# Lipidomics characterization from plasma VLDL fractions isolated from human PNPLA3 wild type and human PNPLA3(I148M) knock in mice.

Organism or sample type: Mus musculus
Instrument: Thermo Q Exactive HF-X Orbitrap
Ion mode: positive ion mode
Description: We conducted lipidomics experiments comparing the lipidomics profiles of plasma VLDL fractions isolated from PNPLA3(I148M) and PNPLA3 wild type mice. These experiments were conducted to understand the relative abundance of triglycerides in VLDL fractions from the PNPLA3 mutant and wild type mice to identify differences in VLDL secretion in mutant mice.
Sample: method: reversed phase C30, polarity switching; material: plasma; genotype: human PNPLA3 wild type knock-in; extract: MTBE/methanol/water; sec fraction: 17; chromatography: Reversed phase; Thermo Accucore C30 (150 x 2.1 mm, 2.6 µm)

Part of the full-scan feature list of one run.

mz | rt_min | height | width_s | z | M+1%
214.0897 | 21.36 | 2.1e5 | 4 | - | -
249.1706 | 21.36 | 2.1e5 | 5 | - | -
367.3362 | 21.38 | 3.3e5 | 5 | - | -
921.7311 | 21.38 | 3.1e5 | 5 | - | -
551.2409 | 21.38 | 2.5e5 | 17 | - | -
610.5959 | 21.38 | 2.0e5 | 14 | - | -
718.7270 | 21.39 | 2.7e5 | 19 | - | -
325.1983 | 21.39 | 2.5e5 | 12 | - | -
313.1167 | 21.39 | 2.1e5 | 6 | - | -
420.3318 | 21.39 | 1.6e5 | 15 | - | -
275.1232 | 21.41 | 4.4e5 | 18 | - | -
370.3547 | 21.41 | 3.2e5 | 4 | - | -
385.3466 | 21.41 | 2.8e5 | 6 | - | -
340.3323 | 21.41 | 2.0e5 | 9 | - | -
649.6315 | 21.41 | 1.9e5 | 10 | - | -
466.3768 | 21.41 | 1.8e5 | 5 | - | -
261.0658 | 21.41 | 1.7e5 | 15 | - | -
281.1599 | 21.41 | 1.7e5 | 9 | - | -
739.7044 | 21.41 | 1.6e5 | 7 | - | -
392.3134 | 21.42 | 3.3e5 | 17 | - | -
726.6115 | 21.42 | 2.2e5 | 13 | - | -
694.6901 | 21.42 | 2.2e5 | 16 | - | -
235.1551 | 21.42 | 2.2e5 | 19 | - | -
785.8228 | 21.42 | 2.2e5 | 14 | - | -
243.1816 | 21.42 | 2.1e5 | 14 | - | -
437.1933 | 21.42 | 2.1e5 | 14 | - | -
765.7203 | 21.42 | 2.0e5 | 12 | - | -
287.1466 | 21.42 | 2.0e5 | 15 | - | -
221.1012 | 21.42 | 1.7e5 | 11 | - | -
955.7735 | 21.44 | 4.2e5 | 6 | 1 | 68
957.7856 | 21.44 | 3.0e5 | 9 | - | -
681.4841 | 21.44 | 2.7e5 | 13 | - | -
455.3776 | 21.44 | 2.4e5 | 17 | - | -
1023.8685 | 21.44 | 2.2e5 | 5 | - | -
841.7252 | 21.45 | 3.5e5 | 5 | 1 | 66
1021.8560 | 21.45 | 3.0e5 | 5 | - | -
337.1044 | 21.46 | 4.1e5 | 84 | - | -
938.8178 | 21.46 | 4.0e5 | 6 | 1 | 73
690.6961 | 21.46 | 3.2e5 | 16 | - | -
1007.8641 | 21.46 | 3.0e5 | 18 | - | -
1002.8502 | 21.46 | 2.6e5 | 4 | 1 | 96
919.7719 | 21.46 | 1.7e5 | 4 | - | -
662.6643 | 21.46 | 1.5e5 | 5 | - | -
978.8458 | 21.48 | 4.5e5 | 16 | 1 | 73
272.1548 | 21.48 | 3.3e5 | 83 | - | -
268.1021 | 21.48 | 2.2e5 | 18 | - | -
593.5688 | 21.48 | 2.0e5 | 14 | - | -
249.1707 | 21.48 | 1.9e5 | 9 | - | -
282.1175 | 21.48 | 1.9e5 | 12 | - | -
210.0850 | 21.48 | 1.8e5 | 5 | - | -
615.6193 | 21.48 | 1.7e5 | 16 | - | -
929.7582 | 21.49 | 3.7e5 | 5 | - | -
960.8430 | 21.49 | 3.1e5 | 12 | - | -
259.1400 | 21.49 | 2.6e5 | 19 | - | -
815.7131 | 21.49 | 2.4e5 | 6 | - | -
677.6626 | 21.49 | 1.8e5 | 8 | - | -
388.2541 | 21.51 | 2.1e5 | 19 | - | -
409.1984 | 21.51 | 2.0e5 | 11 | - | -
255.2179 | 21.51 | 1.5e5 | 9 | - | -
739.5736 | 21.53 | 3.2e5 | 16 | - | -
344.1761 | 21.53 | 2.9e5 | 19 | - | -
667.6627 | 21.53 | 2.6e5 | 16 | - | -
770.6911 | 21.53 | 2.4e5 | 14 | - | -
483.2721 | 21.53 | 2.1e5 | 13 | - | -
406.2930 | 21.53 | 2.0e5 | 12 | - | -
829.8483 | 21.53 | 1.9e5 | 4 | - | -
212.1587 | 21.53 | 1.6e5 | 5 | - | -
331.2090 | 21.53 | 1.5e5 | 5 | - | -
376.3184 | 21.54 | 4.9e5 | 18 | - | -
413.2661 | 21.54 | 4.4e5 | 16 | - | -
299.1097 | 21.54 | 3.9e5 | 85 | - | -
409.3121 | 21.54 | 3.8e5 | 19 | - | -
213.1097 | 21.54 | 3.3e5 | 17 | - | -
399.3082 | 21.54 | 3.2e5 | 17 | - | -
745.7548 | 21.54 | 2.9e5 | 16 | - | -
283.0802 | 21.54 | 2.8e5 | 15 | - | -
207.0853 | 21.54 | 2.7e5 | 14 | - | -
283.2244 | 21.54 | 2.7e5 | 83 | - | -
986.8913 | 21.54 | 2.7e5 | 17 | - | -
227.1866 | 21.54 | 2.5e5 | 39 | - | -
676.6603 | 21.54 | 2.4e5 | 7 | - | -
438.2277 | 21.54 | 2.4e5 | 14 | - | -
390.2980 | 21.54 | 2.3e5 | 14 | - | -
785.6891 | 21.54 | 2.2e5 | 6 | - | -
261.1962 | 21.54 | 2.0e5 | 6 | - | -
452.3582 | 21.54 | 1.9e5 | 6 | - | -
279.1439 | 21.54 | 1.7e5 | 11 | - | -
517.2565 | 21.55 | 4.3e5 | 19 | - | -
722.5893 | 21.55 | 4.3e5 | 17 | - | -
752.5210 | 21.55 | 3.3e5 | 87 | - | -
713.6564 | 21.55 | 3.3e5 | 18 | - | -
685.4362 | 21.55 | 3.2e5 | 15 | - | -
227.1002 | 21.55 | 3.1e5 | 16 | - | -
365.1359 | 21.55 | 2.9e5 | 17 | - | -
283.2128 | 21.55 | 2.2e5 | 6 | - | -
219.1451 | 21.55 | 2.0e5 | 15 | - | -
966.0406 | 21.55 | 2.0e5 | 14 | - | -
320.2560 | 21.55 | 2.0e5 | 14 | - | -
740.7017 | 21.55 | 1.9e5 | 9 | - | -
408.3322 | 21.55 | 1.7e5 | 7 | - | -
